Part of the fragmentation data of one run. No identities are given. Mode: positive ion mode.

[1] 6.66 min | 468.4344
> [133.085, 35]
> [134.089, 7]
> [177.113, 21]
> [221.137, 16]
> [243.153, 10]
> [257.247, 20]
> [265.164, 10]
> [283.175, 29]
> [362.225, 14]
> [362.730, 7]
> [451.363, 100]
> [452.363, 13]
> [453.364, 8]
> [461.841, 8]

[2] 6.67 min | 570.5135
> [133.087, 19]
> [177.114, 19]
> [183.210, 7]
> [221.138, 12]
> [243.149, 4]
> [271.261, 5]
> [309.192, 5]
> [315.288, 11]
> [371.228, 29]
> [372.231, 9]
> [465.377, 5]
> [553.430, 100]
> [554.433, 30]
> [555.433, 6]

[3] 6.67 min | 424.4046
> [133.085, 34]
> [169.193, 6]
> [177.112, 14]
> [213.222, 8]
> [221.137, 9]
> [239.148, 41]
> [240.153, 12]
> [243.148, 6]
> [257.244, 14]
> [301.270, 9]
> [318.199, 6]
> [407.335, 100]
> [408.338, 34]
> [409.340, 8]

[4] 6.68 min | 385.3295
> [102.065, 20]
> [121.065, 23]
> [124.081, 23]
> [133.086, 100]
> [144.076, 24]
> [145.012, 22]
> [168.102, 21]
> [189.049, 21]
> [207.049, 21]
> [277.091, 34]
> [291.016, 20]
> [326.150, 20]
> [366.363, 22]
> [383.180, 27]

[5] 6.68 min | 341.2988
> [105.033, 49]
> [159.035, 9]
> [163.075, 100]
> [164.080, 7]
> [196.029, 7]
> [199.044, 9]
> [216.021, 9]
> [296.948, 7]
> [301.142, 11]
> [302.289, 7]
> [308.195, 8]
> [309.204, 7]
> [319.722, 7]
> [323.273, 8]

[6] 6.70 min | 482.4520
> [133.087, 15]
> [177.112, 18]
> [183.211, 7]
> [195.121, 4]
> [221.140, 8]
> [227.234, 4]
> [265.161, 6]
> [283.175, 56]
> [284.182, 7]
> [315.285, 5]
> [465.379, 100]
> [466.382, 18]
> [467.383, 7]

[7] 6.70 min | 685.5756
> [133.085, 100]
> [177.113, 67]
> [183.214, 23]
> [221.139, 30]
> [239.145, 16]
> [265.161, 36]
> [271.262, 27]
> [309.190, 59]
> [315.292, 23]
> [316.296, 14]
> [353.216, 21]
> [371.222, 17]
> [397.240, 17]
> [503.307, 52]

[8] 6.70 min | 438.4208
> [133.085, 28]
> [151.096, 5]
> [177.110, 16]
> [183.209, 11]
> [195.120, 5]
> [199.126, 5]
> [221.135, 14]
> [239.150, 89]
> [240.151, 18]
> [271.262, 10]
> [377.321, 5]
> [421.350, 100]
> [422.353, 25]
> [423.358, 8]

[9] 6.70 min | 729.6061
> [127.150, 21]
> [133.086, 100]
> [177.111, 47]
> [219.119, 34]
> [221.137, 61]
> [265.168, 44]
> [271.264, 45]
> [315.288, 26]
> [316.288, 24]
> [353.220, 31]
> [397.242, 38]
> [441.264, 19]
> [547.329, 78]
> [548.324, 22]

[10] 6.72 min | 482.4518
> [127.147, 4]
> [133.086, 28]
> [134.085, 4]
> [177.112, 19]
> [183.212, 7]
> [221.138, 8]
> [265.168, 8]
> [283.175, 67]
> [284.180, 14]
> [315.287, 7]
> [384.237, 4]
> [465.378, 100]
> [466.382, 29]
> [467.384, 8]

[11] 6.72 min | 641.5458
> [133.085, 36]
> [177.112, 42]
> [221.138, 34]
> [265.164, 18]
> [271.265, 13]
> [309.192, 12]
> [315.290, 11]
> [325.198, 87]
> [326.199, 31]
> [327.205, 10]
> [337.104, 100]
> [338.109, 28]
> [341.170, 22]
> [459.278, 46]

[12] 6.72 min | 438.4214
> [127.150, 7]
> [133.085, 31]
> [141.164, 4]
> [177.112, 20]
> [183.210, 11]
> [221.141, 8]
> [239.148, 82]
> [240.153, 10]
> [241.153, 4]
> [315.289, 7]
> [356.286, 10]
> [421.351, 100]
> [422.355, 19]
> [423.359, 6]

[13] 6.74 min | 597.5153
> [131.069, 17]
> [133.086, 68]
> [134.086, 15]
> [177.113, 53]
> [183.210, 20]
> [221.137, 60]
> [265.162, 33]
> [267.174, 14]
> [271.264, 22]
> [309.191, 22]
> [315.289, 22]
> [371.231, 23]
> [415.254, 100]
> [416.255, 19]

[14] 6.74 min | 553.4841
> [133.086, 63]
> [177.111, 41]
> [183.209, 13]
> [221.139, 27]
> [227.239, 11]
> [265.163, 9]
> [271.262, 37]
> [309.190, 20]
> [315.287, 18]
> [316.285, 9]
> [327.199, 12]
> [371.228, 100]
> [372.232, 10]
> [509.408, 9]

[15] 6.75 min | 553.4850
> [133.085, 100]
> [175.096, 13]
> [177.112, 71]
> [178.115, 15]
> [183.210, 26]
> [221.140, 31]
> [227.237, 16]
> [265.166, 16]
> [271.261, 34]
> [283.172, 13]
> [315.289, 18]
> [327.197, 20]
> [371.227, 93]
> [372.231, 23]

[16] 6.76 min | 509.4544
> [113.133, 8]
> [133.086, 41]
> [177.113, 41]
> [183.211, 15]
> [221.136, 20]
> [227.236, 19]
> [239.147, 17]
> [271.261, 21]
> [315.292, 17]
> [327.201, 100]
> [328.204, 26]
> [329.205, 8]
> [422.353, 10]
> [465.370, 14]

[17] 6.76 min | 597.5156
> [133.086, 56]
> [177.112, 77]
> [183.207, 28]
> [221.137, 37]
> [227.239, 21]
> [265.161, 23]
> [309.192, 24]
> [315.291, 34]
> [353.215, 17]
> [371.224, 17]
> [415.251, 100]
> [416.252, 20]
> [421.339, 24]
> [595.447, 16]

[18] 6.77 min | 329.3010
> [105.034, 21]
> [107.083, 14]
> [121.101, 38]
> [123.117, 18]
> [135.117, 45]
> [137.129, 12]
> [149.059, 60]
> [149.132, 12]
> [219.211, 100]
> [220.217, 19]
> [237.221, 88]
> [238.224, 22]
> [255.231, 24]
> [311.258, 43]

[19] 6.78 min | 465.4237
> [133.086, 46]
> [134.087, 8]
> [177.112, 37]
> [183.210, 16]
> [195.121, 22]
> [221.136, 18]
> [239.146, 10]
> [265.160, 8]
> [271.263, 14]
> [272.270, 7]
> [283.177, 100]
> [284.178, 19]
> [316.291, 9]
> [421.357, 8]

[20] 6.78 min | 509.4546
> [133.086, 67]
> [134.090, 13]
> [177.113, 50]
> [183.213, 22]
> [221.137, 39]
> [239.148, 23]
> [271.263, 16]
> [283.177, 10]
> [315.287, 20]
> [327.201, 100]
> [328.206, 16]
> [348.235, 12]
> [377.319, 10]
> [455.353, 10]

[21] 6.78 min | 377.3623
> [114.135, 5]
> [127.145, 15]
> [133.086, 37]
> [151.094, 12]
> [177.112, 11]
> [183.209, 5]
> [195.122, 100]
> [196.126, 12]
> [248.215, 5]
> [271.279, 5]
> [291.165, 5]
> [320.060, 5]
> [337.101, 7]
> [359.321, 5]

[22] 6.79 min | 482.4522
> [133.086, 18]
> [177.112, 13]
> [271.263, 5]
> [283.175, 71]
> [284.179, 11]
> [315.290, 4]
> [465.379, 100]
> [466.382, 24]

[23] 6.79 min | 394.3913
> [133.086, 15]
> [177.110, 15]
> [195.123, 100]
> [196.126, 9]
> [377.326, 78]
> [378.330, 22]

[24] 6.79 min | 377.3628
> [107.072, 5]
> [111.116, 5]
> [125.139, 5]
> [133.085, 47]
> [151.096, 21]
> [177.112, 11]
> [183.210, 7]
> [193.880, 6]
> [195.123, 100]
> [196.124, 19]
> [196.157, 5]
> [272.269, 7]
> [281.246, 9]
> [337.115, 5]

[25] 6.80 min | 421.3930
> [131.069, 5]
> [133.084, 38]
> [134.089, 7]
> [151.097, 6]
> [177.113, 26]
> [183.210, 5]
> [195.121, 9]
> [239.149, 100]
> [240.153, 11]
> [259.157, 7]
> [296.164, 5]
> [338.155, 6]
> [377.331, 5]
> [419.269, 6]

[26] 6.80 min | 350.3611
> [127.148, 7]
> [133.085, 20]
> [141.163, 4]
> [151.097, 100]
> [333.300, 37]
> [334.301, 5]

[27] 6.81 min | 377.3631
> [89.061, 5]
> [99.925, 5]
> [111.116, 8]
> [114.148, 4]
> [127.026, 4]
> [127.147, 10]
> [133.086, 29]
> [141.170, 4]
> [177.111, 13]
> [187.116, 4]
> [195.122, 100]
> [196.122, 6]
> [220.120, 5]
> [272.269, 5]

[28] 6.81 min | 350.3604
> [107.070, 7]
> [133.085, 13]
> [151.097, 100]
> [152.099, 12]
> [153.101, 4]
> [333.298, 20]
> [334.302, 10]

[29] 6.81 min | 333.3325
> [102.943, 6]
> [105.033, 33]
> [107.071, 18]
> [128.097, 7]
> [129.044, 6]
> [133.084, 16]
> [141.153, 6]
> [149.059, 100]
> [150.061, 22]
> [151.096, 46]
> [152.102, 10]
> [160.994, 6]
> [289.197, 7]
> [317.127, 10]

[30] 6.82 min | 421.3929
> [89.059, 6]
> [117.094, 6]
> [127.150, 6]
> [133.085, 46]
> [151.096, 14]
> [177.111, 32]
> [183.211, 19]
> [195.124, 9]
> [221.135, 10]
> [239.148, 100]
> [240.151, 18]
> [241.154, 7]
> [329.161, 6]
> [383.180, 10]

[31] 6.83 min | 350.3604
> [115.085, 4]
> [127.151, 6]
> [133.050, 5]
> [133.085, 16]
> [151.097, 100]
> [152.101, 10]
> [236.155, 5]
> [252.159, 5]
> [333.300, 35]
> [334.303, 7]

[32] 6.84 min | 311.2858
> [105.032, 100]
> [117.062, 47]
> [125.064, 44]
> [127.129, 42]
> [143.002, 49]
> [146.069, 53]
> [147.123, 42]
> [151.112, 42]
> [165.166, 44]
> [205.153, 42]
> [216.155, 56]
> [223.068, 44]
> [270.255, 44]
> [295.266, 60]

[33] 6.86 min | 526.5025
> [133.085, 17]
> [177.111, 17]
> [183.212, 7]
> [221.138, 11]
> [283.172, 8]
> [309.183, 4]
> [315.290, 4]
> [327.202, 82]
> [328.206, 15]
> [509.404, 100]
> [510.407, 39]
> [511.408, 8]

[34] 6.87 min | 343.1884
> [105.033, 40]
> [106.037, 12]
> [133.079, 7]
> [143.109, 8]
> [149.107, 6]
> [163.075, 100]
> [164.080, 12]
> [173.130, 7]
> [238.215, 6]
> [269.190, 7]
> [279.169, 10]
> [297.246, 6]
> [301.141, 11]
> [302.130, 7]

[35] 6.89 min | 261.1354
> [127.059, 40]
> [175.108, 100]
> [175.135, 52]
> [197.158, 48]
> [205.076, 44]
> [223.097, 98]
> [241.115, 48]
> [248.027, 44]
> [259.098, 40]
> [259.210, 65]

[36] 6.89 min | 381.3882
> [105.070, 63]
> [119.087, 44]
> [133.099, 91]
> [145.103, 75]
> [147.115, 63]
> [155.100, 44]
> [157.013, 44]
> [159.116, 100]
> [169.099, 46]
> [186.141, 44]
> [196.125, 77]
> [285.160, 46]
> [357.149, 44]
> [379.469, 44]

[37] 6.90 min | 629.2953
> [105.031, 45]
> [107.091, 53]
> [163.072, 56]
> [217.200, 42]
> [261.103, 69]
> [262.109, 47]
> [303.178, 62]
> [317.181, 42]
> [337.112, 100]
> [355.063, 49]
> [378.266, 51]
> [395.733, 47]
> [533.914, 42]
> [570.242, 47]

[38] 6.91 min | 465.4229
> [108.878, 11]
> [133.086, 44]
> [149.097, 11]
> [177.110, 35]
> [183.214, 14]
> [195.123, 16]
> [221.134, 12]
> [239.149, 15]
> [283.174, 100]
> [284.174, 24]
> [315.286, 18]
> [350.231, 11]
> [451.351, 11]
> [463.213, 10]

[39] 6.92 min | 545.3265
> [107.009, 49]
> [125.095, 69]
> [159.115, 51]
> [197.010, 55]
> [233.080, 49]
> [234.078, 49]
> [261.116, 78]
> [286.199, 53]
> [297.179, 51]
> [337.100, 100]
> [350.246, 57]
> [413.256, 53]
> [504.250, 49]
> [543.335, 51]

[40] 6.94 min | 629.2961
> [105.032, 51]
> [124.078, 87]
> [148.058, 45]
> [164.077, 100]
> [261.114, 64]
> [277.173, 45]
> [279.235, 49]
> [325.199, 45]
> [337.110, 78]
> [338.112, 62]
> [376.188, 58]
> [428.363, 84]
> [610.475, 47]
> [627.479, 47]

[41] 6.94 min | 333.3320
> [99.116, 5]
> [105.033, 35]
> [105.070, 4]
> [107.071, 5]
> [133.083, 9]
> [148.966, 5]
> [149.059, 100]
> [150.062, 18]
> [151.095, 27]
> [152.100, 4]
> [153.103, 4]
> [240.917, 5]
> [249.900, 4]
> [331.269, 5]

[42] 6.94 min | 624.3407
> [105.034, 27]
> [106.037, 5]
> [119.093, 5]
> [163.075, 100]
> [164.079, 18]
> [221.118, 8]
> [222.133, 10]
> [337.104, 15]
> [338.104, 8]
> [369.129, 12]
> [427.174, 7]
> [427.354, 7]
> [578.152, 5]
> [621.447, 5]

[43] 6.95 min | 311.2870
> [145.130, 60]
> [149.056, 100]
> [150.134, 44]
> [161.095, 42]
> [163.143, 49]
> [189.167, 47]
> [223.127, 44]
> [252.181, 42]
> [271.269, 49]
> [276.871, 42]
> [290.182, 42]
> [293.228, 42]
> [294.254, 47]
> [295.193, 42]

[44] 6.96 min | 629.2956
> [105.032, 57]
> [106.036, 42]
> [163.073, 100]
> [166.087, 43]
> [233.185, 38]
> [256.156, 43]
> [261.109, 86]
> [281.226, 40]
> [303.670, 42]
> [325.192, 51]
> [337.091, 51]
> [339.212, 45]
> [413.386, 40]
> [591.321, 55]

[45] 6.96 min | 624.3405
> [105.033, 36]
> [107.087, 4]
> [163.075, 100]
> [171.114, 5]
> [221.118, 20]
> [222.117, 9]
> [255.237, 5]
> [261.106, 6]
> [337.098, 15]
> [369.132, 19]
> [370.125, 7]
> [380.031, 4]
> [445.372, 5]
> [621.441, 6]

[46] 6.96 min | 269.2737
> [95.086, 9]
> [109.094, 9]
> [123.119, 9]
> [135.119, 10]
> [149.132, 9]
> [151.154, 9]
> [205.124, 11]
> [211.206, 16]
> [212.213, 12]
> [229.215, 100]
> [230.219, 17]
> [233.227, 13]
> [247.223, 9]
> [267.154, 9]

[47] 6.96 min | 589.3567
> [107.007, 55]
> [142.940, 98]
> [239.088, 33]
> [283.116, 35]
> [289.214, 40]
> [329.205, 34]
> [337.105, 49]
> [397.279, 34]
> [425.327, 46]
> [469.347, 62]
> [470.350, 78]
> [485.349, 100]
> [511.341, 33]
> [569.364, 82]

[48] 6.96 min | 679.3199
> [117.092, 6]
> [213.126, 6]
> [215.170, 6]
> [233.069, 6]
> [319.221, 6]
> [337.104, 71]
> [338.108, 15]
> [339.109, 14]
> [365.136, 100]
> [366.140, 30]
> [367.142, 9]
> [487.176, 6]
> [590.412, 7]
> [677.488, 12]

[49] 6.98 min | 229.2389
> [95.085, 21]
> [97.063, 20]
> [101.058, 37]
> [103.076, 100]
> [109.101, 22]
> [117.090, 59]
> [121.100, 26]
> [125.097, 21]
> [131.106, 34]
> [149.133, 23]
> [159.138, 16]
> [173.154, 22]
> [187.167, 18]
> [191.182, 26]

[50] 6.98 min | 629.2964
> [105.033, 82]
> [147.075, 67]
> [149.131, 58]
> [163.076, 100]
> [164.078, 82]
> [223.136, 64]
> [233.066, 82]
> [261.107, 69]
> [308.261, 60]
> [352.016, 58]
> [413.377, 64]
> [591.441, 64]
> [626.317, 78]
> [627.314, 67]

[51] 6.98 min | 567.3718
> [371.224, 9]
> [487.359, 100]
> [488.360, 29]
> [553.427, 20]

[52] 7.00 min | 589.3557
> [142.936, 80]
> [239.087, 57]
> [303.174, 58]
> [315.294, 90]
> [337.107, 84]
> [371.787, 46]
> [421.284, 65]
> [469.352, 100]
> [485.344, 64]
> [509.399, 68]
> [528.344, 75]
> [546.355, 99]
> [547.348, 54]
> [587.407, 57]

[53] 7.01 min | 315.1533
> [105.034, 48]
> [106.037, 6]
> [133.102, 7]
> [149.058, 100]
> [150.060, 16]
> [151.067, 6]
> [165.127, 9]
> [195.042, 7]
> [215.180, 7]
> [230.219, 7]
> [273.204, 13]
> [303.182, 7]
> [307.187, 7]
> [313.358, 7]

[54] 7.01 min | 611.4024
> [105.032, 8]
> [163.074, 15]
> [164.077, 8]
> [165.082, 5]
> [452.378, 6]
> [528.445, 6]
> [531.387, 100]
> [532.391, 31]
> [533.394, 10]
> [590.291, 4]

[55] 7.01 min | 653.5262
> [133.086, 5]
> [337.105, 100]
> [338.108, 23]
> [339.105, 4]
> [365.131, 6]
> [531.389, 4]
> [570.460, 6]
> [571.458, 6]
> [575.410, 36]
> [576.411, 9]
> [644.941, 4]

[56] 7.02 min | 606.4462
> [105.034, 32]
> [163.076, 100]
> [221.115, 16]
> [262.145, 9]
> [365.137, 20]
> [366.139, 14]
> [427.185, 12]
> [445.365, 11]
> [509.400, 21]
> [510.401, 15]
> [526.428, 69]
> [527.431, 22]
> [531.382, 10]
> [600.921, 12]

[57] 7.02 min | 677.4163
> [233.142, 4]
> [239.086, 5]
> [313.059, 4]
> [315.127, 6]
> [337.102, 53]
> [338.107, 25]
> [343.149, 4]
> [365.135, 100]
> [366.139, 26]
> [367.143, 5]
> [557.404, 15]
> [558.405, 7]
> [669.451, 7]
> [675.465, 7]

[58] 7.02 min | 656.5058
> [114.093, 7]
> [133.090, 13]
> [338.105, 8]
> [339.118, 8]
> [365.134, 21]
> [375.190, 9]
> [451.178, 7]
> [575.414, 100]
> [576.415, 42]
> [577.417, 8]
> [653.344, 7]
> [653.465, 41]
> [653.960, 29]
> [654.458, 13]

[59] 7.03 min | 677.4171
> [163.076, 7]
> [239.089, 6]
> [243.113, 6]
> [337.040, 5]
> [337.103, 62]
> [338.110, 12]
> [365.135, 100]
> [366.139, 22]
> [513.375, 7]
> [557.402, 57]
> [558.405, 20]
> [576.419, 6]
> [577.412, 14]
> [675.473, 9]

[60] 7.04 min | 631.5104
> [189.020, 5]
> [261.108, 26]
> [262.111, 4]
> [337.102, 10]
> [409.125, 25]
> [410.123, 14]
> [507.199, 9]
> [508.199, 4]
> [513.375, 4]
> [553.431, 7]
> [623.434, 5]
> [629.235, 100]
> [629.420, 5]

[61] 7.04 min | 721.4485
> [239.085, 11]
> [304.835, 11]
> [422.296, 13]
> [523.600, 9]
> [557.424, 10]
> [601.431, 100]
> [602.010, 10]
> [602.429, 54]
> [603.423, 10]
> [619.430, 14]
> [620.449, 18]
> [621.435, 26]
> [641.491, 14]
> [642.479, 11]

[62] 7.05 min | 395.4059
> [105.070, 27]
> [117.070, 28]
> [131.084, 21]
> [133.101, 60]
> [145.101, 100]
> [147.116, 36]
> [159.117, 47]
> [173.133, 36]
> [187.149, 22]
> [195.123, 90]
> [255.211, 28]
> [275.273, 38]
> [377.325, 94]
> [378.327, 26]

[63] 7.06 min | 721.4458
> [133.093, 25]
> [142.936, 25]
> [177.129, 25]
> [221.074, 23]
> [287.146, 27]
> [346.876, 27]
> [367.146, 23]
> [601.425, 100]
> [602.437, 49]
> [619.440, 27]
> [620.475, 47]
> [621.449, 27]
> [641.462, 30]
> [718.505, 28]

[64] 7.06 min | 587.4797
> [117.092, 20]
> [133.085, 45]
> [175.096, 23]
> [177.113, 48]
> [323.183, 19]
> [377.199, 25]
> [427.228, 21]
> [487.215, 22]
> [578.905, 100]
> [579.414, 27]
> [579.907, 35]
> [581.386, 50]
> [581.900, 30]
> [585.387, 23]

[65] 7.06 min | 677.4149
> [105.034, 8]
> [208.139, 5]
> [337.104, 49]
> [338.107, 23]
> [339.110, 8]
> [361.272, 6]
> [365.136, 100]
> [366.139, 20]
> [367.136, 6]
> [557.408, 9]
> [558.409, 6]
> [597.455, 7]
> [673.531, 6]
> [675.460, 8]

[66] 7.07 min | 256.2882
> [95.051, 18]
> [101.063, 25]
> [107.085, 22]
> [113.849, 23]
> [117.092, 19]
> [129.145, 25]
> [163.075, 100]
> [164.075, 23]
> [173.133, 22]
> [177.164, 21]
> [183.045, 19]
> [219.215, 23]
> [222.878, 19]
> [237.214, 31]

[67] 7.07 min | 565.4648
> [133.084, 28]
> [157.080, 12]
> [177.114, 15]
> [272.183, 11]
> [333.186, 12]
> [421.228, 16]
> [515.293, 11]
> [520.578, 13]
> [556.899, 100]
> [557.395, 33]
> [557.902, 18]
> [558.382, 15]
> [559.374, 32]
> [559.876, 16]

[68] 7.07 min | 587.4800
> [102.068, 68]
> [133.086, 58]
> [145.097, 38]
> [221.142, 41]
> [330.296, 35]
> [446.770, 39]
> [457.373, 35]
> [538.877, 41]
> [553.324, 36]
> [569.331, 73]
> [577.411, 38]
> [578.918, 100]
> [579.414, 36]
> [584.463, 39]

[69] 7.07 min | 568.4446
> [133.086, 25]
> [177.111, 11]
> [221.135, 11]
> [377.216, 11]
> [458.791, 19]
> [556.898, 33]
> [557.399, 28]
> [557.900, 20]
> [559.371, 21]
> [559.879, 12]
> [565.409, 87]
> [565.911, 100]
> [566.411, 48]
> [566.917, 20]

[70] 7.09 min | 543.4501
> [117.090, 23]
> [133.086, 25]
> [134.087, 11]
> [166.087, 13]
> [177.105, 14]
> [197.228, 13]
> [221.135, 14]
> [289.160, 11]
> [337.103, 11]
> [534.884, 100]
> [535.386, 94]
> [535.885, 41]
> [537.362, 48]
> [537.863, 20]

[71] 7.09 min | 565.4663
> [124.079, 28]
> [133.086, 43]
> [155.098, 50]
> [237.149, 31]
> [519.336, 45]
> [556.896, 58]
> [557.398, 100]
> [557.897, 37]
> [558.378, 37]
> [559.374, 63]
> [559.876, 59]
> [560.423, 30]
> [563.383, 30]
> [563.468, 38]

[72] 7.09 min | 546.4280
> [102.065, 18]
> [177.113, 12]
> [333.186, 11]
> [337.108, 18]
> [437.277, 11]
> [534.883, 52]
> [535.383, 23]
> [535.885, 13]
> [537.357, 41]
> [537.861, 23]
> [543.395, 92]
> [543.899, 100]
> [544.399, 61]
> [544.903, 12]

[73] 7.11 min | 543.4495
> [133.085, 53]
> [141.115, 49]
> [146.088, 31]
> [177.111, 42]
> [289.160, 41]
> [309.194, 51]
> [337.101, 64]
> [507.559, 41]
> [519.500, 37]
> [526.865, 32]
> [534.887, 100]
> [535.384, 88]
> [537.357, 48]
> [541.351, 43]

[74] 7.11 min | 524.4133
> [285.279, 12]
> [289.168, 11]
> [414.763, 13]
> [481.191, 10]
> [512.872, 49]
> [513.374, 41]
> [513.874, 36]
> [515.350, 86]
> [515.847, 24]
> [516.345, 17]
> [521.384, 100]
> [521.884, 61]
> [522.386, 64]
> [522.886, 15]

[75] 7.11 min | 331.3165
> [105.033, 27]
> [106.035, 11]
> [109.103, 8]
> [149.059, 100]
> [150.066, 10]
> [151.998, 5]
> [165.163, 6]
> [204.999, 4]
> [239.235, 5]
> [277.145, 4]
> [297.164, 5]
> [297.208, 4]
> [313.273, 18]
> [314.283, 7]

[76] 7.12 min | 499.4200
> [133.086, 9]
> [144.080, 7]
> [177.111, 8]
> [221.135, 8]
> [261.107, 11]
> [329.306, 8]
> [384.231, 8]
> [384.732, 9]
> [395.224, 9]
> [490.856, 100]
> [491.356, 50]
> [491.859, 16]
> [493.335, 50]
> [493.837, 22]

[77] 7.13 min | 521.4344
> [102.068, 13]
> [183.115, 13]
> [238.174, 14]
> [328.174, 14]
> [337.105, 20]
> [372.292, 15]
> [415.270, 13]
> [439.163, 13]
> [507.514, 15]
> [512.870, 100]
> [513.374, 68]
> [515.350, 26]
> [516.348, 21]
> [519.862, 20]

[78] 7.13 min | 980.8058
> [179.074, 74]
> [189.126, 77]
> [192.027, 81]
> [393.001, 74]
> [453.889, 74]
> [708.056, 84]
> [721.377, 84]
> [762.288, 81]
> [770.489, 90]
> [788.927, 77]
> [841.882, 100]
> [963.684, 97]
> [964.711, 90]
> [977.793, 77]

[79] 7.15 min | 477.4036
> [102.068, 10]
> [133.087, 22]
> [177.108, 8]
> [265.168, 9]
> [370.732, 14]
> [371.232, 10]
> [373.210, 9]
> [461.330, 8]
> [468.846, 100]
> [469.345, 60]
> [469.845, 17]
> [470.353, 11]
> [471.322, 36]
> [471.825, 32]

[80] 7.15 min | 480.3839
> [177.111, 27]
> [308.146, 27]
> [370.731, 31]
> [465.391, 22]
> [468.844, 100]
> [469.345, 56]
> [469.848, 26]
> [471.322, 84]
> [471.822, 68]
> [472.329, 23]
> [472.832, 33]
> [477.355, 31]
> [477.859, 43]
> [478.349, 37]

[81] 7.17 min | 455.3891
> [141.113, 12]
> [177.110, 20]
> [254.149, 16]
> [340.225, 13]
> [340.715, 18]
> [348.720, 12]
> [351.194, 13]
> [438.816, 16]
> [446.833, 100]
> [447.334, 42]
> [448.340, 26]
> [449.307, 79]
> [449.813, 33]
> [453.324, 12]

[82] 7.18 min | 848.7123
> [133.085, 31]
> [161.057, 17]
> [177.110, 27]
> [261.106, 12]
> [285.281, 27]
> [309.195, 14]
> [329.306, 32]
> [397.147, 14]
> [441.270, 20]
> [523.418, 21]
> [789.598, 12]
> [831.601, 100]
> [832.608, 37]
> [833.603, 67]

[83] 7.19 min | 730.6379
> [173.153, 100]
> [195.136, 25]
> [262.167, 24]
> [283.180, 25]
> [349.250, 26]
> [366.065, 26]
> [397.297, 26]
> [405.327, 29]
> [411.136, 25]
> [441.182, 24]
> [515.320, 25]
> [674.564, 26]
> [689.320, 26]
> [727.424, 32]

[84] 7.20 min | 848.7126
> [147.117, 41]
> [184.884, 41]
> [203.087, 41]
> [210.034, 43]
> [219.080, 51]
> [231.128, 45]
> [266.960, 47]
> [285.278, 60]
> [311.197, 58]
> [515.269, 72]
> [515.378, 41]
> [808.022, 45]
> [831.611, 100]
> [833.598, 53]

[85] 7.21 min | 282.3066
> [111.115, 20]
> [121.101, 26]
> [123.116, 26]
> [128.107, 22]
> [135.116, 49]
> [142.123, 32]
> [149.133, 27]
> [163.147, 35]
> [177.162, 21]
> [191.181, 21]
> [212.202, 24]
> [243.231, 70]
> [247.242, 100]
> [265.251, 87]

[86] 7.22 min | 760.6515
> [133.086, 31]
> [177.112, 23]
> [219.121, 7]
> [221.135, 19]
> [265.163, 8]
> [285.276, 19]
> [286.278, 10]
> [309.190, 12]
> [329.301, 16]
> [397.248, 8]
> [547.329, 9]
> [743.551, 100]
> [744.554, 30]
> [745.558, 15]

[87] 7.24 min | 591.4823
> [157.100, 4]
> [301.213, 4]
> [411.361, 100]
> [412.365, 37]
> [413.369, 8]
> [429.371, 15]
> [430.373, 5]

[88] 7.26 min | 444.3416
> [133.086, 7]
> [134.088, 7]
> [151.096, 37]
> [197.225, 4]
> [219.112, 4]
> [347.315, 100]
> [348.319, 19]
> [349.318, 5]
> [366.341, 4]
> [441.378, 7]
> [444.341, 8]

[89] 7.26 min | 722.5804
> [142.114, 63]
> [163.080, 53]
> [210.129, 55]
> [240.039, 47]
> [269.725, 51]
> [283.260, 47]
> [320.245, 47]
> [328.257, 51]
> [365.135, 53]
> [377.226, 47]
> [440.401, 65]
> [476.192, 49]
> [483.233, 47]
> [718.562, 100]

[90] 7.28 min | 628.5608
> [133.085, 15]
> [177.111, 12]
> [197.222, 6]
> [221.136, 8]
> [241.251, 5]
> [265.168, 8]
> [285.278, 8]
> [286.282, 5]
> [329.302, 11]
> [330.310, 5]
> [415.253, 14]
> [611.473, 100]
> [612.475, 40]
> [613.480, 10]

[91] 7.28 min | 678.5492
> [111.047, 4]
> [124.074, 6]
> [160.992, 4]
> [180.130, 4]
> [188.861, 5]
> [283.310, 4]
> [337.106, 66]
> [338.113, 6]
> [345.230, 4]
> [365.135, 100]
> [366.139, 30]
> [443.247, 4]
> [674.538, 8]
> [675.528, 7]

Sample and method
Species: Homo sapiens
MS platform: maXis
Material: skin swab
Dataset: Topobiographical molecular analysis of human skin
